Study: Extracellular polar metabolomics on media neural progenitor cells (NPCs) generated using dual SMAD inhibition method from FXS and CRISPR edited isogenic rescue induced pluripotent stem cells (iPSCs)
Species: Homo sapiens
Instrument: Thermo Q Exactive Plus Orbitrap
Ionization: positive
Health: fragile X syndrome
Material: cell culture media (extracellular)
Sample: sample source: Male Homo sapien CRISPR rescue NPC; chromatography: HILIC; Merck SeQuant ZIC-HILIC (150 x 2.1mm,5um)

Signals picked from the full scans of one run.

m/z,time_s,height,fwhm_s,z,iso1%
561.288,779,6.8e4,16,-,-
270.109,779,6.0e4,168,-,-
128.143,779,4.3e4,9,-,-
235.098,779,4.2e4,11,-,-
213.074,781,1.2e5,10,-,-
313.075,781,7.1e4,33,-,-
182.129,781,7.0e4,29,-,-
213.171,781,6.3e4,63,-,-
163.086,781,5.3e4,19,-,-
210.112,781,5.2e4,45,-,-
220.106,781,5.0e4,10,-,-
165.068,781,4.4e4,22,-,-
371.199,782,1.7e5,20,-,-
409.158,782,6.6e4,20,-,-
188.139,782,6.4e4,133,-,-
208.165,782,6.3e4,91,-,-
565.164,782,6.0e4,14,-,-
122.096,782,5.7e4,29,-,-
202.107,782,5.0e4,72,-,-
149.095,782,3.6e4,13,-,-
179.090,784,2.5e5,27,-,-
393.194,784,2.0e5,22,1,21
545.324,784,8.2e4,14,-,-
523.342,784,7.5e4,13,-,-
182.092,784,5.1e4,35,-,-
583.271,784,4.9e4,14,-,-
164.128,784,4.2e4,9,-,-
175.096,785,1.8e5,26,-,-
175.104,785,1.5e5,20,-,-
91.055,785,1.4e5,20,-,-
237.080,785,9.2e4,33,-,-
387.177,785,9.1e4,17,-,-
118.082,785,8.8e4,72,-,-
201.134,785,5.8e4,16,-,-
240.180,785,3.9e4,16,-,-
97.084,785,3.3e4,9,-,-
292.186,787,2.4e5,61,-,-
175.134,787,2.0e5,14,-,-
391.052,787,1.7e5,35,-,-
175.046,787,1.4e5,16,-,-
253.096,787,1.4e5,30,-,-
198.104,787,1.3e5,22,-,-
567.306,787,9.1e4,13,-,-
415.176,787,8.1e4,26,-,-
136.076,787,5.5e4,17,-,-
408.188,787,5.4e4,20,-,-
101.116,787,4.6e4,12,-,-
219.083,788,4.2e5,33,-,-
238.114,788,2.8e5,27,-,-
175.044,788,1.4e5,26,-,-
324.216,788,5.5e4,13,-,-
439.276,788,5.5e4,19,-,-
75.094,788,5.1e4,73,-,-
241.064,788,4.9e4,26,-,-
254.092,789,2.4e5,29,-,-
180.074,789,6.5e4,23,-,-
239.160,789,6.2e4,100,-,-
249.101,789,5.2e4,19,-,-
229.118,789,4.9e4,9,-,-
172.169,789,4.6e4,26,-,-
131.129,791,3.5e5,29,-,-
229.166,791,3.1e5,29,-,-
154.109,791,2.0e5,25,-,-
175.093,791,1.8e5,19,-,-
247.176,791,1.1e5,30,-,-
150.077,791,1.0e5,26,-,-
88.073,791,9.5e4,22,-,-
182.129,791,5.8e4,12,-,-
105.074,791,5.7e4,49,-,-
215.102,791,5.5e4,13,-,-
164.107,791,4.1e4,12,-,-
221.074,791,3.8e4,12,-,-
152.057,792,4.9e4,81,-,-
115.095,792,4.7e4,9,-,-
178.126,792,4.3e4,42,-,-
239.106,794,4.4e5,9,-,-
118.083,794,6.9e4,9,-,-
221.139,794,5.2e4,17,-,-
126.128,794,4.8e4,37,-,-
145.108,794,4.4e4,13,-,-
201.160,794,3.9e4,25,-,-
164.070,794,3.8e4,20,-,-
509.022,795,7.7e4,39,-,-
184.108,795,4.5e4,22,-,-
192.170,795,3.8e4,14,-,-
105.066,795,3.6e4,17,-,-
119.086,797,1.2e5,251,-,-
171.076,797,4.8e4,66,-,-
109.101,797,4.6e4,16,-,-
206.067,797,4.5e4,62,-,-
383.217,797,4.3e4,16,-,-
96.081,800,4.3e5,29,-,-
126.103,800,2.6e5,25,-,-
250.176,800,6.0e4,20,-,-
257.005,800,4.1e4,35,-,-
140.997,800,3.8e4,12,-,-
173.176,800,3.6e4,16,-,-
105.106,801,9.5e4,23,-,-
118.091,801,7.8e4,19,-,-
313.175,801,5.0e4,30,-,-
122.086,801,3.5e4,10,-,-
186.076,802,4.1e4,13,-,-
178.086,802,3.3e4,39,-,-
140.070,804,8.9e4,87,-,-
122.096,804,4.7e4,110,-,-
163.144,804,4.6e4,29,-,-
155.982,804,4.3e4,10,-,-
177.095,805,4.2e4,16,-,-
250.051,807,5.3e4,10,-,-
150.027,807,5.0e4,27,-,-
75.058,807,4.2e4,30,-,-
101.116,807,4.1e4,12,-,-
240.180,807,3.9e4,12,-,-
118.082,808,8.0e4,17,-,-
128.082,808,7.5e4,45,-,-
168.102,808,4.9e4,23,-,-
207.017,808,3.7e4,9,-,-
178.035,810,5.2e4,48,-,-
157.028,810,4.0e4,17,-,-
215.102,811,4.1e4,10,-,-
100.040,813,3.9e4,20,-,-
197.092,813,3.8e4,13,-,-
128.143,814,5.0e4,94,-,-
378.900,814,4.8e4,7,-,-
163.075,814,3.0e4,13,-,-
374.903,815,4.2e4,13,-,-
164.128,815,3.9e4,14,-,-
202.921,815,3.7e4,22,-,-
147.068,817,4.4e4,33,-,-
198.112,817,3.1e4,22,-,-
152.082,818,5.4e4,150,-,-
210.133,818,4.5e4,13,-,-
177.095,818,4.2e4,10,-,-
142.050,818,4.2e4,85,-,-
204.171,818,4.1e4,10,-,-
150.055,818,3.4e4,16,-,-
194.150,818,3.2e4,26,-,-
97.084,818,2.9e4,7,-,-
118.082,820,6.7e4,32,-,-
205.086,821,4.9e4,19,-,-
137.107,821,4.5e4,33,-,-
193.097,821,3.4e4,14,-,-
173.092,821,3.3e4,10,-,-
296.045,821,2.8e4,10,-,-
155.982,823,4.1e4,10,-,-
117.139,824,4.8e4,55,-,-
150.091,824,4.4e4,33,-,-
147.084,824,3.1e4,10,-,-
123.060,826,5.3e4,12,-,-
220.925,826,5.3e4,155,-,-
248.196,826,5.0e4,9,-,-
122.086,826,4.3e4,20,-,-
118.090,827,7.7e4,35,-,-
140.959,827,3.5e4,7,-,-
105.066,827,3.4e4,23,-,-
175.090,827,3.2e4,12,-,-
90.080,828,3.5e4,27,-,-
338.908,828,2.9e4,13,-,-
278.903,830,6.6e4,52,-,-
117.066,830,4.1e4,91,-,-
192.113,830,3.4e4,20,-,-
126.055,831,4.5e5,9,1,10
121.076,831,4.8e4,56,-,-
179.081,831,3.5e4,23,-,-
118.082,833,7.4e4,45,-,-
250.093,833,4.8e4,16,-,-
182.129,833,4.6e4,87,-,-
209.092,833,3.5e4,22,-,-
259.950,834,4.4e4,33,-,-
293.934,834,4.0e4,10,-,-
278.995,836,6.7e4,137,-,-
212.084,836,4.0e4,84,-,-
81.070,836,3.4e4,14,-,-
149.096,836,3.4e4,10,-,-
192.170,837,3.4e4,16,-,-
190.050,837,3.0e4,10,-,-
197.092,839,3.8e4,35,-,-
438.841,839,3.3e4,7,-,-
144.048,840,4.4e4,14,-,-
174.001,840,3.9e4,19,-,-
202.155,840,3.6e4,27,-,-
174.112,840,3.4e4,19,-,-
123.052,841,4.5e4,16,-,-
365.206,841,4.4e4,46,-,-
150.027,841,3.6e4,22,-,-
125.060,841,3.1e4,9,-,-
185.128,843,5.4e4,74,-,-
149.060,843,3.5e4,14,-,-
137.107,844,5.0e4,116,-,-
155.982,844,3.8e4,17,-,-
71.061,844,3.3e4,9,-,-
191.081,846,3.5e4,12,-,-
91.055,847,1.2e5,64,-,-
375.013,847,3.9e4,32,-,-
174.001,849,3.7e4,6,-,-
130.134,849,3.4e4,45,-,-
156.042,850,1.3e5,13,-,-
164.118,850,4.2e4,13,-,-
383.217,850,3.7e4,45,-,-
313.175,850,3.2e4,12,-,-
250.093,852,5.5e4,13,-,-
126.066,852,5.0e4,32,-,-
198.079,852,4.3e4,7,-,-
145.049,852,3.4e4,12,-,-
118.091,853,7.8e4,72,-,-
177.102,853,7.7e4,87,-,-
192.113,853,4.8e4,12,-,-
280.162,853,3.7e4,20,-,-
164.070,853,3.6e4,36,-,-
174.149,853,3.1e4,20,-,-
142.948,854,4.8e4,71,-,-
234.185,854,3.7e4,13,-,-
140.021,854,3.7e4,22,-,-
100.025,854,3.0e4,14,-,-
97.084,856,3.5e4,16,-,-
179.139,856,3.3e4,16,-,-
143.048,857,4.3e4,10,-,-
203.006,857,4.2e4,39,-,-
194.093,859,4.4e4,58,-,-
206.067,859,4.1e4,52,-,-
453.880,859,3.6e4,14,-,-
145.170,859,2.7e4,10,-,-
112.040,860,4.1e4,22,-,-
95.086,860,4.0e4,51,-,-
205.086,860,3.9e4,16,-,-
136.950,860,3.6e4,35,-,-
122.060,860,3.5e4,25,-,-
210.134,860,3.3e4,7,-,-
197.008,862,4.6e4,123,-,-
352.921,862,4.4e4,42,-,-
105.115,862,3.8e4,10,-,-
148.144,863,4.8e4,56,-,-
429.278,863,3.0e4,16,-,-
130.123,865,3.4e4,42,-,-
118.091,866,7.5e4,36,-,-
163.075,866,4.6e4,30,-,-
148.087,866,4.5e4,51,-,-
71.069,866,4.3e4,71,-,-
171.076,866,4.2e4,41,-,-
140.997,866,4.0e4,19,-,-
160.116,866,3.8e4,71,-,-
453.902,866,3.1e4,13,-,-
120.091,867,5.0e4,110,-,-
152.107,867,4.5e4,38,-,-
188.139,867,4.4e4,85,-,-
105.115,867,3.7e4,17,-,-
286.237,867,3.4e4,20,-,-
71.061,867,3.3e4,30,-,-
118.083,869,5.8e4,30,-,-
193.097,869,4.6e4,29,-,-
126.128,869,3.4e4,22,-,-
186.076,869,3.3e4,10,-,-
81.070,870,4.2e4,81,-,-
170.117,870,3.9e4,48,-,-
173.201,870,3.3e4,19,-,-
225.144,872,5.2e4,80,-,-
163.086,872,4.8e4,124,-,-
186.112,872,3.0e4,19,-,-
201.160,873,4.8e4,22,-,-
164.128,873,3.5e4,13,-,-
250.176,875,5.8e4,153,-,-
87.056,875,5.0e4,130,-,-
135.080,875,3.8e4,16,-,-
202.921,875,3.7e4,39,-,-
259.950,875,3.4e4,12,-,-
165.067,876,4.7e4,12,-,-
197.092,878,4.2e4,28,-,-
399.013,878,3.7e4,28,-,-
205.086,878,3.7e4,7,-,-
313.175,878,3.5e4,26,-,-
126.103,879,3.4e5,26,-,-
97.084,879,4.8e4,56,-,-
248.196,879,4.7e4,49,-,-
95.086,879,4.6e4,26,-,-
192.170,879,4.2e4,43,-,-
150.027,879,4.0e4,17,-,-
128.082,879,3.9e4,23,-,-
218.984,879,3.6e4,67,-,-
102.013,879,3.5e4,22,-,-
177.095,879,3.5e4,10,-,-
192.098,879,3.1e4,16,-,-
85.029,879,2.9e4,16,-,-
105.106,881,8.6e4,35,-,-
123.060,881,5.6e4,42,-,-
116.118,881,5.1e4,110,-,-
163.144,881,4.8e4,94,-,-
212.105,881,4.4e4,7,-,-
240.180,881,4.3e4,74,-,-
150.055,881,3.5e4,33,-,-
148.060,881,3.2e4,13,-,-
113.112,881,3.1e4,12,-,-
155.982,882,4.8e4,26,-,-
100.040,882,4.8e4,81,-,-
195.134,882,4.3e4,16,-,-
370.981,882,3.6e4,25,-,-
179.139,882,3.2e4,7,-,-
130.134,883,3.7e4,22,-,-
118.082,885,7.7e4,45,-,-
126.128,885,3.2e4,23,-,-
176.139,885,3.1e4,13,-,-
132.113,886,3.0e4,12,-,-
326.228,888,4.0e4,16,-,-
203.006,888,3.7e4,10,-,-
157.028,888,3.7e4,22,-,-
121.076,888,3.6e4,46,-,-
180.138,889,4.4e4,41,-,-
205.086,889,3.8e4,81,-,-
200.139,889,3.2e4,10,-,-
215.102,891,4.3e4,67,-,-
122.060,891,3.5e4,25,-,-
179.081,891,3.3e4,13,-,-
147.149,891,3.3e4,10,-,-
103.123,892,5.0e4,83,-,-
365.207,892,4.3e4,16,-,-
133.133,894,3.6e4,35,-,-
128.082,894,3.2e4,9,-,-
140.021,894,3.2e4,17,-,-
352.971,895,3.6e4,10,-,-
213.171,895,3.1e4,17,-,-
210.112,896,4.9e4,82,-,-
150.055,896,4.2e4,17,-,-
208.133,896,3.7e4,20,-,-
177.095,896,3.5e4,12,-,-
383.217,898,4.4e4,74,-,-
209.092,899,4.3e4,27,-,-
192.113,899,4.0e4,14,-,-
136.950,899,3.9e4,20,-,-
112.039,899,3.5e4,45,-,-
147.065,899,3.5e4,10,-,-
240.142,901,3.9e4,27,-,-
145.049,902,1.3e5,9,-,-
97.029,902,7.7e4,17,-,-
127.050,902,3.8e4,16,-,-
268.119,902,3.1e4,16,-,-
123.060,904,5.3e4,14,-,-
155.982,904,4.2e4,14,-,-
278.903,905,4.6e4,42,-,-
313.175,905,3.9e4,17,-,-
117.066,907,3.2e4,9,-,-
200.092,907,3.1e4,12,-,-
195.088,907,2.7e4,16,-,-
142.134,908,4.4e4,65,-,-
194.093,908,4.1e4,67,-,-
178.035,908,4.0e4,83,-,-
197.128,908,3.8e4,28,-,-
203.006,908,3.4e4,22,-,-
253.147,908,3.0e4,32,-,-
208.165,909,5.5e4,61,-,-
215.102,909,3.6e4,33,-,-
107.071,909,3.5e4,13,-,-
206.067,911,4.9e4,10,-,-
338.908,911,4.0e4,14,-,-
115.050,911,3.9e4,27,-,-
126.103,912,3.2e5,14,-,-
148.144,912,4.1e4,42,-,-
174.149,912,2.9e4,12,-,-
173.201,914,3.7e4,22,-,-
120.024,914,3.6e4,16,-,-
71.069,915,4.6e4,14,-,-
142.142,915,3.9e4,33,-,-
150.027,915,3.9e4,16,-,-
210.133,915,3.4e4,19,-,-
154.122,915,2.9e4,12,-,-
130.134,917,3.5e4,19,-,-
177.095,917,3.4e4,19,-,-
126.103,918,3.2e5,7,-,-
150.091,918,4.3e4,124,-,-
157.028,918,3.8e4,19,-,-
399.013,918,3.7e4,19,-,-
202.921,918,3.2e4,10,-,-
118.082,920,6.8e4,38,-,-
167.118,920,5.9e4,182,-,-
122.096,920,4.1e4,9,-,-
100.025,920,3.7e4,20,-,-
148.087,920,3.4e4,12,-,-
248.196,920,3.4e4,7,-,-
121.076,920,2.9e4,10,-,-
438.841,921,4.8e4,39,-,-
90.080,921,4.4e4,54,-,-
122.077,921,3.9e4,13,-,-
174.112,921,3.4e4,17,-,-
95.086,923,5.3e4,32,-,-
212.105,923,4.3e4,30,-,-
147.065,923,3.6e4,10,-,-
365.207,924,3.9e4,25,-,-
97.029,924,3.6e4,19,-,-
145.049,925,3.7e4,22,-,-
253.175,925,2.8e4,9,-,-
259.950,927,3.1e4,7,-,-
178.072,928,4.3e4,56,-,-
160.116,928,3.6e4,20,-,-
140.021,928,3.5e4,25,-,-
172.169,930,4.9e4,148,-,-
213.094,930,3.8e4,51,-,-
197.128,930,3.4e4,12,-,-
265.111,931,2.0e5,7,-,-
280.162,931,4.9e4,56,-,-
234.185,931,4.7e4,13,-,-
163.075,931,4.6e4,41,-,-
180.138,931,4.2e4,33,-,-
